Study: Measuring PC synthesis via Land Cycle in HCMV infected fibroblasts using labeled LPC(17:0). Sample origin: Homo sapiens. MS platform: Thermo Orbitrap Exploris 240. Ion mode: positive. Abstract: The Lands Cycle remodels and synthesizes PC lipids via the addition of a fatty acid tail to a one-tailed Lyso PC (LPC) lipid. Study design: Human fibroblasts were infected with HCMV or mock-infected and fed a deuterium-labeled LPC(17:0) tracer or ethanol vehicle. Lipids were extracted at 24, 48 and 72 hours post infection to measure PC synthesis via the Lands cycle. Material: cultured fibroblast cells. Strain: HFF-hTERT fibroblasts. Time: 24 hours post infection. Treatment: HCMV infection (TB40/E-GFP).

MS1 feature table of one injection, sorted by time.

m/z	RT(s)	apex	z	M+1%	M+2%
774.989	142	3.4e5	-	-	-
683.216	142	3.4e5	-	-	-
641.195	142	2.3e5	-	-	-
781.015	142	2.3e5	-	-	-
712.018	142	1.8e5	-	-	-
874.255	143	4.5e5	-	-	-
768.972	143	3.6e5	-	-	-
766.975	143	3.5e5	-	-	-
1237.211	143	3.2e5	-	-	-
600.140	143	2.1e5	-	-	-
550.170	143	3.7e5	-	-	-
623.166	143	3.5e5	-	-	-
367.238	144	3.1e5	-	-	-
777.004	144	2.6e5	-	-	-
721.043	144	2.0e5	-	-	-
687.201	144	1.5e5	-	-	-
711.014	145	4.2e5	-	-	-
660.075	145	3.5e5	-	-	-
441.285	145	1.4e5	-	-	-
399.178	145	2.7e5	-	-	-
646.150	145	1.6e5	-	-	-
323.185	146	3.3e5	-	-	-
1345.101	146	2.3e5	-	-	-
664.239	146	8.4e5	-	-	-
427.139	146	6.1e5	-	-	-
722.280	146	5.3e5	-	-	-
1191.216	146	4.8e5	-	-	-
844.991	146	2.2e5	-	-	-
612.182	146	1.4e5	-	-	-
489.194	146	1.3e5	-	-	-
659.116	147	3.2e5	-	-	-
391.284	147	1.1e5	-	-	-
533.144	148	2.6e5	-	-	-
436.269	148	1.4e5	-	-	-
704.061	149	2.4e5	-	-	-
445.168	149	2.2e5	-	-	-
855.020	149	1.9e5	-	-	-
804.213	149	1.5e5	-	-	-
276.986	149	1.4e5	-	-	-
658.078	150	8.8e5	-	-	-
787.033	150	3.8e5	-	-	-
668.107	150	3.0e5	-	-	-
710.019	150	2.0e5	-	-	-
879.209	150	1.7e5	-	-	-
273.091	150	8.4e5	-	-	-
1188.297	150	1.6e5	-	-	-
1192.219	151	4.3e5	-	-	-
1236.204	151	3.7e5	-	-	-
723.284	151	2.6e5	-	-	-
1215.317	151	2.5e5	-	-	-
826.931	151	2.5e5	-	-	-
600.139	151	2.1e5	-	-	-
1344.102	151	1.6e5	-	-	-
651.057	152	3.5e5	-	-	-
1285.144	152	2.2e5	-	-	-
506.181	152	1.8e5	-	-	-
1238.215	152	1.6e5	-	-	-
1234.205	153	7.3e5	-	-	-
1179.254	153	3.2e5	-	-	-
761.220	153	2.1e5	-	-	-
449.121	153	2.0e5	-	-	-
793.049	153	1.7e5	-	-	-
674.504	154	6.8e5	-	-	-
665.242	154	3.2e5	-	-	-
1025.247	154	2.1e5	-	-	-
653.055	154	1.8e5	-	-	-
428.142	154	1.5e5	-	-	-
500.379	154	1.1e5	-	-	-
729.073	155	5.7e5	1	36	-
1235.202	155	5.3e5	-	-	-
617.092	155	4.6e5	-	-	-
732.547	155	3.9e5	-	-	-
484.254	155	3.5e5	-	-	-
772.989	155	2.2e5	-	-	-
1193.221	155	2.2e5	-	-	-
489.195	155	2.0e5	-	-	-
533.144	155	2.0e5	-	-	-
472.168	155	1.9e5	-	-	-
987.212	155	1.7e5	-	-	-
641.195	155	1.6e5	-	-	-
203.004	155	1.3e5	-	-	-
698.254	155	2.1e5	-	-	-
493.147	155	1.9e5	-	-	-
1222.278	155	1.7e5	-	-	-
600.139	156	2.0e5	-	-	-
914.322	157	4.5e5	-	-	-
833.239	157	3.4e5	1	63	-
650.222	157	2.2e5	-	-	-
880.214	157	1.4e5	-	-	-
235.169	157	3.5e5	-	-	-
676.239	157	2.9e5	-	-	-
875.258	157	2.8e5	-	-	-
489.154	157	2.4e5	-	-	-
721.044	157	2.1e5	-	-	-
598.171	158	4.9e5	-	-	-
277.180	158	1.2e5	-	-	-
608.176	158	2.8e5	-	-	-
791.044	158	2.4e5	-	-	-
663.091	159	1.4e5	-	-	-
915.326	160	2.9e5	-	-	-
879.211	160	1.5e5	-	-	-
772.989	160	1.4e5	-	-	-
404.207	160	1.1e5	-	-	-
783.018	160	2.1e5	-	-	-
390.170	161	1.7e5	-	-	-
1001.087	161	1.7e5	-	-	-
849.003	161	1.6e5	-	-	-
684.094	162	2.8e5	1	56	-
680.235	162	1.3e5	-	-	-
844.991	162	1.2e5	-	-	-
213.025	162	1.0e5	-	-	-
797.061	162	2.3e5	-	-	-
250.186	162	1.1e5	-	-	-
735.091	163	1.5e5	-	-	-
285.133	163	1.0e5	-	-	-
397.258	163	1.0e5	-	-	-
717.031	163	1.2e5	-	-	-
423.214	164	1.1e5	-	-	-
851.158	165	9.8e4	-	-	-
265.180	165	8.3e4	-	-	-
793.050	166	1.3e5	-	-	-
774.989	166	1.2e5	-	-	-
621.172	167	8.3e5	-	-	-
636.207	167	7.7e5	1	48	-
813.205	167	1.9e5	-	-	-
530.238	167	1.8e5	-	-	-
790.588	167	1.8e5	-	-	-
389.111	167	1.6e5	-	-	-
669.109	167	1.2e5	-	-	-
445.168	167	1.2e5	-	-	-
683.216	167	1.1e5	-	-	-
449.121	167	1.1e5	-	-	-
478.316	167	7.1e4	-	-	-
1066.297	167	2.8e5	1	61	-
280.263	167	1.0e5	-	-	-
769.177	167	9.6e4	-	-	-
1296.176	167	9.3e4	-	-	-
760.190	167	8.3e4	-	-	-
803.078	167	8.0e4	-	-	-
791.044	168	1.7e5	-	-	-
317.211	168	1.0e5	-	-	-
236.173	168	8.9e4	-	-	-
851.004	168	7.6e4	-	-	-
772.990	168	1.4e5	-	-	-
663.093	168	9.3e4	-	-	-
793.165	169	2.8e5	-	-	-
871.300	169	1.4e5	-	-	-
1188.297	169	1.3e5	-	-	-
846.990	169	8.2e4	-	-	-
699.256	170	1.3e5	-	-	-
675.509	170	8.7e4	-	-	-
807.132	170	1.4e5	1	80	-
333.335	171	1.3e5	-	-	-
616.463	171	1.0e5	-	-	-
900.307	171	8.7e4	-	-	-
381.167	171	8.2e4	-	-	-
789.031	171	7.7e4	-	-	-
641.104	171	7.5e4	-	-	-
302.305	171	6.8e4	-	-	-
1189.301	171	6.7e4	-	-	-
251.201	172	7.3e4	-	-	-
791.591	172	9.0e4	-	-	-
700.252	173	8.6e4	-	-	-
1232.324	174	6.7e4	-	-	-
332.331	174	3.7e5	-	-	-
870.297	174	2.1e5	-	-	-
851.004	174	7.2e4	-	-	-
315.195	175	1.2e5	1	35	-
200.201	175	5.9e5	1	20	-
237.185	175	2.3e5	-	-	-
796.542	181	1.3e5	-	-	-
278.893	181	6.8e4	-	-	-
214.918	182	9.7e4	-	-	-
840.568	182	7.9e4	-	-	-
817.723	182	6.8e4	-	-	-
486.212	183	3.0e5	1	34	-
345.185	184	5.3e5	-	-	-
752.516	184	2.3e5	1	37	-
367.167	185	1.2e5	1	38	-
491.168	185	8.6e4	-	-	-
1027.227	187	5.0e5	-	-	-
708.490	187	2.5e5	1	40	11
383.204	187	2.1e5	-	-	-
301.141	187	1.9e5	-	-	-
251.143	187	1.3e5	-	-	-
1025.281	187	9.9e4	-	-	-
357.147	187	8.2e4	-	-	-
259.154	187	7.4e4	-	-	-
797.546	187	6.7e4	-	-	-
361.222	187	2.6e5	1	21	-
664.463	187	2.5e5	-	-	-
871.300	187	1.4e5	-	-	-
267.172	187	1.2e5	-	-	-
469.186	187	1.2e5	-	-	-
1029.233	187	1.1e5	1	37	-
279.159	187	7.7e4	-	-	-
296.258	187	7.2e4	-	-	-
1106.365	189	1.1e5	-	-	-
1024.278	189	3.6e5	-	-	-
346.188	189	1.6e5	-	-	-
